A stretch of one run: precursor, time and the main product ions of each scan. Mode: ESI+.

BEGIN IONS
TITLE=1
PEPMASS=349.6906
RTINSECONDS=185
159.059 999
116.030 934
239.128 917
339.200 676
70.014 452
311.204 416
144.045 364
120.041 337
98.052 316
227.072 279
170.079 275
132.044 257
130.027 250
265.148 231
170.029 219
156.105 217
156.080 210
322.171 194
240.128 185
127.048 151
335.126 140
282.175 128
END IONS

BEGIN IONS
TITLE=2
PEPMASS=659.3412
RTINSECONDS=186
344.169 999
227.079 406
169.066 375
659.342 322
141.067 225
345.173 181
199.081 158
491.246 147
120.041 136
229.095 134
316.150 114
245.105 102
217.109 91
247.108 86
70.013 61
298.138 55
413.208 47
588.305 45
326.155 44
492.247 37
86.049 34
374.160 34
END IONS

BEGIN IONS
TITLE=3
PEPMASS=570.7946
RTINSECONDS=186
217.109 999
136.039 748
229.131 742
235.122 648
270.100 456
245.107 454
317.655 266
337.210 220
439.722 220
263.120 217
365.207 204
537.279 203
502.272 187
215.114 186
218.112 185
243.112 171
155.048 155
110.030 154
480.249 140
360.179 138
318.156 134
120.041 125
END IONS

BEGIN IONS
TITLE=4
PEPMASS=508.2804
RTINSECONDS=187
226.131 999
185.063 657
217.109 608
167.050 608
233.073 591
136.039 477
116.030 453
129.064 436
389.208 419
245.107 319
279.116 291
227.134 290
244.144 280
390.212 256
504.278 243
70.014 205
120.041 197
505.281 195
218.113 191
375.198 188
186.066 187
168.053 166
END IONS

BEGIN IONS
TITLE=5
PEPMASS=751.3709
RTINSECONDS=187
489.230 999
751.370 843
263.120 821
261.104 528
326.158 484
233.106 326
490.233 323
360.180 292
197.102 233
166.055 204
169.102 201
461.234 191
136.039 164
392.173 146
264.124 143
588.300 135
209.066 124
374.160 122
262.107 104
327.161 93
361.185 82
342.169 75
END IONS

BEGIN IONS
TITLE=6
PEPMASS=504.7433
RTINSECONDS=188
226.132 999
233.073 664
185.063 647
217.109 578
167.050 539
389.209 515
129.064 389
116.030 369
279.116 295
245.106 265
136.039 210
374.694 183
70.013 156
227.135 155
390.211 117
373.213 107
120.041 106
320.147 99
375.197 94
261.071 89
361.211 82
218.112 80
END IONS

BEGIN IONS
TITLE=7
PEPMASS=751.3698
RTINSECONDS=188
489.230 999
751.370 892
263.119 860
326.157 608
261.104 525
233.106 348
360.181 323
490.232 282
166.055 257
197.101 253
461.233 231
136.039 176
169.102 170
392.173 153
588.299 135
209.066 134
264.123 131
374.160 112
229.131 93
262.108 92
327.160 90
342.170 77
END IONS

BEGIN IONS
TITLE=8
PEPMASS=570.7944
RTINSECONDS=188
136.039 999
217.108 848
235.122 634
229.132 552
270.101 481
245.107 355
120.041 254
263.118 237
365.207 217
183.120 203
337.208 199
537.275 197
70.013 196
317.656 194
439.725 184
243.112 174
502.271 162
215.113 161
155.048 149
480.251 132
218.112 131
265.099 123
END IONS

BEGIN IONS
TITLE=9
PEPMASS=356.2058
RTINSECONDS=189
86.049 999
197.103 826
146.062 392
129.027 329
192.075 326
83.997 321
167.124 305
120.041 274
132.066 248
110.029 229
129.065 190
195.123 166
136.037 144
84.033 131
98.051 130
70.012 127
162.061 111
169.102 106
198.104 100
72.028 76
292.967 72
231.099 71
END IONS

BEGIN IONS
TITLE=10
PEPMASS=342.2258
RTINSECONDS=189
158.063 999
183.120 388
86.049 283
141.067 255
70.014 192
168.050 190
144.046 147
185.079 144
159.065 112
104.991 101
143.039 99
170.066 92
196.048 91
110.030 89
197.102 88
163.044 84
120.040 82
245.166 74
229.130 71
129.064 69
156.046 68
211.120 66
END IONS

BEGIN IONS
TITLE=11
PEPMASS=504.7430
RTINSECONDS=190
226.132 999
185.064 739
233.073 691
167.050 558
389.210 539
217.109 521
129.064 420
116.030 373
279.116 303
136.038 285
245.107 275
374.696 211
70.013 203
120.041 183
390.212 140
373.214 135
227.135 131
375.197 117
261.072 117
234.076 114
218.112 98
361.209 96
END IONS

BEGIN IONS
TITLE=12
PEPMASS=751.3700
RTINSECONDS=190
489.230 999
751.370 917
263.119 887
326.156 582
261.104 564
233.106 372
360.181 304
490.233 267
166.056 260
169.103 231
197.101 225
136.039 188
209.066 173
327.158 155
461.234 151
264.125 146
392.172 144
588.299 135
374.160 131
70.014 88
229.131 88
116.030 87
END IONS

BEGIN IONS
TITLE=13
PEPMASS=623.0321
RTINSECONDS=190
623.033 999
540.003 763
477.983 281
558.016 247
217.109 147
455.981 143
245.106 140
475.989 137
393.960 131
415.963 107
541.006 99
263.118 97
413.967 87
360.181 80
331.940 73
136.039 64
351.946 63
289.926 50
235.122 39
353.941 37
120.041 37
END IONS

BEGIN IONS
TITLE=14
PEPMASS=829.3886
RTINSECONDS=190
554.353 999
441.264 955
274.121 810
827.493 594
555.356 337
455.279 304
387.214 298
526.356 239
312.213 235
442.265 221
243.112 213
356.206 205
199.117 177
342.190 171
413.266 110
275.125 106
227.078 79
456.285 76
556.360 75
116.030 71
527.357 59
233.071 57
END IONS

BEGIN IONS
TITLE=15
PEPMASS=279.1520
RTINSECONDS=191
120.041 999
98.931 140
116.946 108
134.960 103
231.090 95
121.044 95
103.010 65
110.029 64
194.973 52
212.985 39
203.089 38
91.009 34
152.972 34
84.032 33
175.058 32
86.049 27
170.028 24
156.041 23
130.026 22
176.977 22
176.962 21
132.065 20
END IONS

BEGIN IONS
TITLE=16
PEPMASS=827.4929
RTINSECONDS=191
441.264 999
274.121 908
554.354 618
199.117 363
312.213 339
455.280 280
243.113 271
342.191 266
827.492 258
387.213 257
555.357 228
356.207 225
442.268 221
526.359 171
413.268 123
171.118 98
456.283 91
275.123 90
86.050 86
227.080 81
199.080 78
313.216 64
END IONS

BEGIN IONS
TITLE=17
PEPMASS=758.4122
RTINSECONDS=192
344.169 999
588.302 338
227.079 211
345.172 207
217.109 164
245.107 140
268.146 108
589.306 94
199.081 86
491.246 79
758.413 66
229.095 52
247.108 45
415.224 45
387.228 44
326.156 43
471.218 41
171.083 37
659.340 36
70.014 33
218.112 27
228.082 27
END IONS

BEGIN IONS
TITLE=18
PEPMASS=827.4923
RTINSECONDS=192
441.264 999
274.121 936
554.352 514
199.117 370
312.212 329
455.279 308
243.112 302
342.189 272
387.214 236
442.266 234
827.493 230
555.354 218
356.206 195
526.358 180
86.050 163
413.268 146
275.125 120
171.120 115
456.283 98
199.081 91
116.030 89
213.134 80
END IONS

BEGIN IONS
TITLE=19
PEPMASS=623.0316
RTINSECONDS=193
623.032 999
540.003 798
477.983 280
558.016 247
217.109 201
393.961 142
245.107 134
263.119 120
475.988 119
415.964 112
455.981 111
541.006 98
360.182 83
413.968 82
136.039 75
351.948 62
331.939 60
235.122 50
395.955 40
559.016 40
116.030 38
457.975 38
END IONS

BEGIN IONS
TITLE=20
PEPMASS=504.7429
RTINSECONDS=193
226.130 999
116.031 633
185.064 616
217.109 575
233.073 560
167.050 522
86.050 511
70.013 460
136.039 451
129.064 438
389.210 370
120.041 362
279.116 278
245.105 271
227.132 239
391.225 231
373.210 181
230.089 176
104.010 169
302.132 156
218.112 149
308.180 145
END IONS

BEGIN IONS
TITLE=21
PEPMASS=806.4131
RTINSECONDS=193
245.092 999
489.230 343
217.109 152
246.096 133
560.270 127
247.123 118
490.233 105
806.414 97
120.041 90
392.172 87
562.299 84
316.151 84
219.125 80
318.167 79
169.066 69
415.227 58
534.303 50
561.273 41
296.144 37
288.153 33
420.220 26
563.303 25
END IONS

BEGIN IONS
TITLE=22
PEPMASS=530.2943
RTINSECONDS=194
229.132 999
155.048 461
127.048 315
230.135 133
70.014 91
120.041 76
284.121 66
302.133 55
183.120 41
156.051 39
217.109 36
376.212 32
274.136 32
128.052 25
530.291 22
245.107 20
285.124 20
399.193 20
86.049 15
129.064 13
371.197 11
303.136 10
END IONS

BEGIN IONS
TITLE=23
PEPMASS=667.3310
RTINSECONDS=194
227.079 999
116.030 943
233.073 892
217.109 709
185.063 552
245.104 456
226.131 420
261.070 379
537.283 300
537.788 254
389.210 244
633.340 236
167.050 207
86.050 186
441.229 181
70.014 176
102.012 171
326.154 150
479.753 150
159.060 148
365.688 133
358.128 131
END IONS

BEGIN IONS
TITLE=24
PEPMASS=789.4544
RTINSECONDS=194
789.454 999
268.146 819
367.223 773
498.323 615
658.359 565
155.048 559
240.149 466
339.226 458
441.301 447
136.039 416
183.120 405
292.112 392
559.285 372
351.190 295
211.118 290
368.223 280
531.289 270
181.067 255
630.362 254
349.141 253
231.148 227
379.189 222
END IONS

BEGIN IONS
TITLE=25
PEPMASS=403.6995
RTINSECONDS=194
120.041 999
245.093 456
247.122 429
219.124 396
217.109 301
211.156 273
112.070 247
372.213 233
70.014 222
169.065 188
116.030 150
367.186 146
226.094 141
86.050 119
129.065 116
141.067 107
227.083 94
169.104 90
220.129 80
258.127 75
246.099 72
316.149 71
END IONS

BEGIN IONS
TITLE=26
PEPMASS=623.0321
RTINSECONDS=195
623.031 999
540.003 757
477.983 309
558.013 243
475.989 166
393.960 143
455.980 135
217.109 97
413.969 94
415.964 89
541.007 82
331.940 76
245.106 66
136.039 59
457.978 52
120.040 45
351.949 42
185.135 41
360.179 38
263.117 37
353.943 36
END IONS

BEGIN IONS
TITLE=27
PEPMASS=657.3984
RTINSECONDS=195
360.180 999
263.119 423
361.183 241
199.117 157
171.118 77
264.123 71
197.101 45
459.254 44
362.187 31
298.196 27
169.102 25
195.085 25
126.016 22
395.255 20
200.120 20
296.180 19
70.014 17
657.400 16
460.257 12
324.178 11
72.030 11
END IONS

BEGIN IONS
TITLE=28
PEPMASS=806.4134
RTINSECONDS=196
245.092 999
489.231 358
217.109 141
246.096 126
247.121 118
560.269 116
806.413 108
490.232 104
120.041 101
316.149 91
562.298 88
219.124 83
392.176 80
318.166 74
415.226 64
534.305 58
169.066 54
561.273 41
296.143 36
563.304 31
288.153 28
218.113 25
END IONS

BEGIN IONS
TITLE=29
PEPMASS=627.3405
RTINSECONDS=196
213.134 999
185.136 802
136.039 780
217.109 504
624.034 495
245.107 419
270.102 369
521.260 303
337.211 292
365.207 273
627.349 258
120.042 234
261.104 228
86.049 224
439.725 217
521.760 210
300.176 204
502.273 186
215.114 185
376.213 156
229.131 152
317.655 151
END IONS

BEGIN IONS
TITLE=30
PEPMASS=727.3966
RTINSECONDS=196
431.185 999
245.165 592
86.049 522
227.080 452
129.064 303
243.113 218
605.303 206
215.113 197
432.189 171
569.331 149
605.806 140
132.064 135
641.279 130
484.233 118
399.142 104
727.398 94
662.355 94
102.012 93
597.251 90
229.132 87
551.320 85
282.165 81
END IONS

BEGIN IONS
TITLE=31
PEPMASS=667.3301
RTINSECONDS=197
227.081 999
664.318 939
116.030 870
217.109 857
233.072 566
185.063 453
226.132 384
261.070 367
537.283 356
665.317 334
245.104 333
633.339 302
136.039 264
167.051 258
229.132 254
326.155 241
86.049 240
326.195 235
389.212 233
129.064 200
360.181 194
183.124 174
END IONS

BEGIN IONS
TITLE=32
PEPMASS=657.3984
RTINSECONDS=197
360.180 999
263.119 444
361.184 236
199.117 147
171.118 76
264.123 75
197.101 45
459.254 43
298.196 29
169.102 28
362.186 28
195.086 26
126.016 25
395.256 23
296.180 22
70.014 22
657.400 16
200.121 16
324.178 13
460.257 12
167.087 11
280.184 10
END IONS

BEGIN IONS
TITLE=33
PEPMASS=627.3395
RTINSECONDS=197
213.135 999
136.039 943
185.136 931
624.035 843
217.110 411
245.105 355
521.261 346
86.050 323
229.133 312
270.101 300
521.759 274
300.176 271
337.211 266
360.179 254
439.725 251
70.013 250
215.114 241
120.041 225
376.213 220
201.095 218
365.209 198
186.141 191
END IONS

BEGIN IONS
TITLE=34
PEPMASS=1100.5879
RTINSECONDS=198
594.323 999
1100.587 790
365.207 351
838.453 348
595.327 325
337.209 195
871.476 174
839.454 153
609.339 145
230.092 136
245.106 78
872.473 77
360.179 76
217.108 75
596.327 70
440.243 67
840.457 65
366.207 60
263.118 58
610.343 50
604.312 45
399.194 43
END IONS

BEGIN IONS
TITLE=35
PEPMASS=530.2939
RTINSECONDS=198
229.132 999
155.049 457
127.049 338
129.065 194
120.040 174
86.049 166
70.014 118
116.032 106
230.133 102
156.050 89
159.059 87
110.030 78
197.102 76
136.040 74
284.125 71
132.063 67
183.120 67
226.133 59
153.036 55
217.111 51
227.153 50
302.132 50
END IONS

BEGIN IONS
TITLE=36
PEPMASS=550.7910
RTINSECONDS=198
230.090 999
337.211 308
365.207 266
213.062 195
136.040 177
235.122 151
155.048 149
183.120 146
231.093 136
245.107 127
217.108 118
70.013 113
263.119 100
399.192 89
252.113 85
338.214 84
120.041 77
133.025 64
240.147 58
326.193 53
366.212 49
129.065 47
END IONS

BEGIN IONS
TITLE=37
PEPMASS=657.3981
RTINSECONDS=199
360.180 999
263.119 435
361.184 239
199.117 155
171.118 78
264.123 75
197.102 44
459.254 40
195.085 30
362.186 30
169.102 28
298.196 27
395.256 25
296.181 23
70.014 21
200.120 21
126.016 19
460.258 15
657.400 14
324.179 13
167.086 12
280.185 10
END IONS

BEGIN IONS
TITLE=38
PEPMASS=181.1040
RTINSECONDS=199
111.050 999
181.104 298
96.023 178
95.015 159
163.091 118
68.992 83
137.070 69
112.053 66
151.089 63
147.058 62
148.065 51
121.037 41
152.096 39
98.932 39
138.077 37
166.078 25
151.054 22
164.094 22
140.977 21
133.040 20
165.071 20
106.009 20
END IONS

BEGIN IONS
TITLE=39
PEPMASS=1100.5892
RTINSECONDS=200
594.324 999
1100.590 728
838.452 394
365.208 296
595.326 270
839.456 218
337.209 164
871.473 151
230.088 108
366.208 100
440.243 96
609.340 88
360.180 81
872.476 81
840.451 73
245.107 66
596.326 49
610.345 47
1001.520 39
263.119 39
661.328 36
252.113 34
END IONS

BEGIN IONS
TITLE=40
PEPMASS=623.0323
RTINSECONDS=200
623.032 999
540.002 777
477.984 332
558.013 285
475.987 178
393.960 153
455.980 140
541.005 110
415.964 108
413.966 100
331.940 65
351.947 59
289.926 47
353.944 38
END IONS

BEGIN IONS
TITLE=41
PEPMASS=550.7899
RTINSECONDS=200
230.091 999
326.194 559
337.210 357
229.131 337
183.121 284
365.206 239
136.040 218
70.014 207
235.122 188
155.049 158
213.062 138
263.118 135
120.041 131
439.289 123
252.112 120
217.110 97
399.188 96
231.090 92
245.110 92
86.048 87
156.046 84
327.196 72
END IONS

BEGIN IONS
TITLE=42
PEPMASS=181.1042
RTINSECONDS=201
151.053 999
111.050 624
181.104 378
166.078 317
96.024 190
95.015 133
152.056 94
137.070 82
163.090 64
136.026 59
98.930 54
123.052 52
148.064 51
68.994 37
121.035 35
147.056 32
116.947 31
165.070 30
167.083 29
72.030 29
138.078 29
112.052 29
END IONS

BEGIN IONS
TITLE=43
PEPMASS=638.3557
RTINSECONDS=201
263.120 999
136.039 266
185.136 217
426.194 198
213.135 192
264.124 160
261.103 65
233.105 60
70.013 48
427.198 42
86.049 37
214.138 30
376.212 26
137.042 25
186.139 23
166.055 19
265.126 19
183.122 17
120.040 16
326.192 15
428.199 15
217.110 13
END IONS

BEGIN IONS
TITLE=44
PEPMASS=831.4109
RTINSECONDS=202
428.206 999
429.210 210
331.147 131
257.112 126
404.191 118
229.114 95
575.284 84
323.155 49
430.212 43
831.414 42
501.249 39
411.178 30
245.104 27
576.288 26
405.196 21
258.116 21
226.095 20
217.107 20
410.191 19
195.085 18
130.029 17
332.153 16
END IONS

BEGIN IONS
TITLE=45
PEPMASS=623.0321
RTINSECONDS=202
623.032 999
540.004 776
477.983 291
558.013 263
475.988 144
455.981 136
393.961 121
415.963 108
413.967 102
541.005 95
331.939 78
351.952 41
END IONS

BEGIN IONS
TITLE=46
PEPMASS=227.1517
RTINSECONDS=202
154.126 999
86.049 639
114.051 555
182.126 445
182.055 235
98.052 211
227.154 189
199.153 172
110.028 98
84.033 92
112.070 81
71.993 73
93.024 70
140.068 70
181.001 65
95.005 64
181.141 60
130.029 56
215.001 56
183.126 53
164.110 52
69.018 51
END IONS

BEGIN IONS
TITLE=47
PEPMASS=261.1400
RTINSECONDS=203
120.041 999
188.115 215
103.011 114
98.931 102
121.045 91
105.028 87
132.043 73
112.993 72
114.050 60
116.946 57
170.073 50
134.959 49
114.001 46
216.113 40
86.050 37
91.008 34
152.973 33
261.138 28
233.144 25
189.117 24
129.032 24
146.061 19
END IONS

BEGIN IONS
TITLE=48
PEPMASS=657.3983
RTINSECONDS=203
360.180 999
263.120 431
361.183 207
199.117 163
171.119 82
264.124 69
197.101 56
459.255 46
195.086 43
298.195 34
362.186 33
169.102 31
296.182 20
395.257 20
70.013 20
126.015 18
657.397 16
200.119 14
265.129 11
86.049 11
END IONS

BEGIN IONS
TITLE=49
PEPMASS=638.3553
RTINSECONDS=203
263.120 999
136.039 264
185.136 226
426.195 176
213.135 172
264.122 154
70.013 78
86.050 67
233.106 57
427.195 55
229.132 51
261.103 42
166.054 33
183.120 32
186.140 24
137.043 23
214.137 22
262.107 18
120.041 17
129.065 16
211.123 16
376.220 16
END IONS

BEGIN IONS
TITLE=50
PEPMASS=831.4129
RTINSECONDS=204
428.206 999
429.209 196
257.111 128
331.147 115
404.192 97
229.114 89
575.280 77
323.155 62
831.413 47
226.095 36
430.213 33
411.179 31
501.247 29
405.200 26
245.106 26
234.085 23
576.287 22
258.111 21
332.151 20
195.084 20
217.056 18
458.206 16
END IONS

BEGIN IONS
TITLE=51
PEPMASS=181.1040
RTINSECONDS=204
151.052 999
111.050 997
181.103 464
166.079 261
98.931 218
95.015 216
163.092 192
96.023 154
112.053 147
68.993 145
137.070 105
134.958 96
147.056 83
116.942 71
148.064 61
121.038 56
152.055 55
152.096 52
149.074 52
145.944 51
122.045 46
100.959 42
END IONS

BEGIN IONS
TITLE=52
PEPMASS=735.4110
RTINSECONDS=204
245.107 999
360.181 839
217.109 719
213.135 362
523.253 344
263.119 328
136.039 324
185.136 259
361.184 220
261.104 215
408.182 175
246.110 172
116.030 136
376.212 133
524.255 111
233.105 104
218.112 96
120.041 83
473.269 82
388.177 82
735.411 68
620.347 62
END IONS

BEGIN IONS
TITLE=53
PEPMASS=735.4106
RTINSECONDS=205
245.107 999
360.180 841
217.109 741
213.135 340
136.039 324
523.251 320
263.119 290
185.136 250
261.104 217
246.110 185
361.183 162
408.183 157
116.030 145
376.212 131
218.112 121
524.255 98
120.041 95
233.105 95
473.272 85
388.177 72
735.413 66
358.201 63
END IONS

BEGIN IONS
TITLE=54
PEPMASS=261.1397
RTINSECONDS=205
120.041 999
98.931 365
188.115 243
116.945 234
134.960 110
103.011 101
152.974 98
112.993 90
121.045 78
105.027 76
91.008 73
216.112 71
114.052 71
170.075 59
110.029 56
189.119 54
114.003 46
261.140 32
143.049 32
86.049 30
129.033 30
84.991 26
END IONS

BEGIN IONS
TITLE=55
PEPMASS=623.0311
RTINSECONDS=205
623.032 999
540.003 738
477.983 267
558.013 250
475.988 156
393.960 152
455.981 118
413.967 109
415.962 97
541.006 84
331.940 77
457.979 59
351.946 50
478.980 41
289.925 41
353.944 39
END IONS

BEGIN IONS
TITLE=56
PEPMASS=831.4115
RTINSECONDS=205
428.207 999
429.210 194
331.148 112
257.112 110
229.114 101
404.191 95
575.281 93
587.281 56
323.157 51
831.411 46
405.198 35
501.249 34
576.282 33
430.212 29
226.096 28
411.182 25
195.086 22
130.031 22
230.117 21
217.057 21
332.150 19
245.109 18
END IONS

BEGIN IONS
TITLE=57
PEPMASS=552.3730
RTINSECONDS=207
229.131 999
211.119 523
183.120 349
230.135 114
86.049 89
552.373 88
324.214 87
70.013 82
212.123 76
184.124 48
342.227 47
325.218 31
421.273 30
306.203 30
439.286 28
136.039 27
126.016 26
322.161 24
120.041 23
129.063 19
239.114 19
116.031 18
END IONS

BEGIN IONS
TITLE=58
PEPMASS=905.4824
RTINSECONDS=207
344.169 999
588.303 607
345.171 197
905.481 189
659.341 168
589.305 163
217.108 132
562.302 131
227.079 122
247.122 114
245.107 105
316.151 97
318.166 96
415.226 79
534.305 77
491.246 69
563.303 67
120.041 66
660.343 64
169.066 55
471.216 49
219.124 46
END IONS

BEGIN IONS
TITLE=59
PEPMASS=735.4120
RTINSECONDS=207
360.179 999
245.107 998
217.109 674
263.120 440
213.135 356
523.253 333
136.039 281
185.136 257
261.104 252
408.184 177
361.185 176
120.041 142
218.110 139
246.109 131
116.029 124
233.104 121
524.253 115
473.271 109
376.211 94
229.131 91
388.177 85
86.049 71
END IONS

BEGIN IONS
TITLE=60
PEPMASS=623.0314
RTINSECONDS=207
623.032 999
540.003 797
558.014 264
477.984 240
393.960 166
475.987 165
455.981 136
413.968 94
415.962 82
541.008 79
351.946 68
331.938 68
289.925 55
353.944 41
END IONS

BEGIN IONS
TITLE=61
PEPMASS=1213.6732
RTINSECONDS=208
594.323 999
1213.676 523
595.323 396
365.205 332
838.449 256
984.567 207
839.448 171
609.344 166
596.323 103
337.207 99
385.168 98
230.090 97
1001.515 95
985.574 94
620.343 76
840.449 68
610.339 65
376.216 63
473.267 63
577.295 59
1002.515 58
774.424 56
END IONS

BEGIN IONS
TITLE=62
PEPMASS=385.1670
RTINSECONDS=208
385.167 999
255.093 132
367.155 55
311.087 32
301.103 29
190.094 26
256.097 26
283.091 18
86.050 17
110.029 17
368.160 15
257.091 15
120.041 14
70.015 10
136.042 9
128.070 8
211.095 7
191.099 7
119.034 7
84.034 7
130.027 6
156.068 6
END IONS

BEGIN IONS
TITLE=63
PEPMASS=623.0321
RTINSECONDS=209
623.032 999
540.003 832
477.984 306
558.013 255
475.988 172
393.959 142
455.981 134
415.966 105
413.969 94
331.939 77
229.130 70
541.006 70
353.942 39
351.947 38
END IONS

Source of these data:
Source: Paenibacillus peoriae
Mass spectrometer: impact HD
Extract: methanol
Setting: growth temperature 30 C
Strain: DSM 8320
Medium: DSMZ medium 830
Data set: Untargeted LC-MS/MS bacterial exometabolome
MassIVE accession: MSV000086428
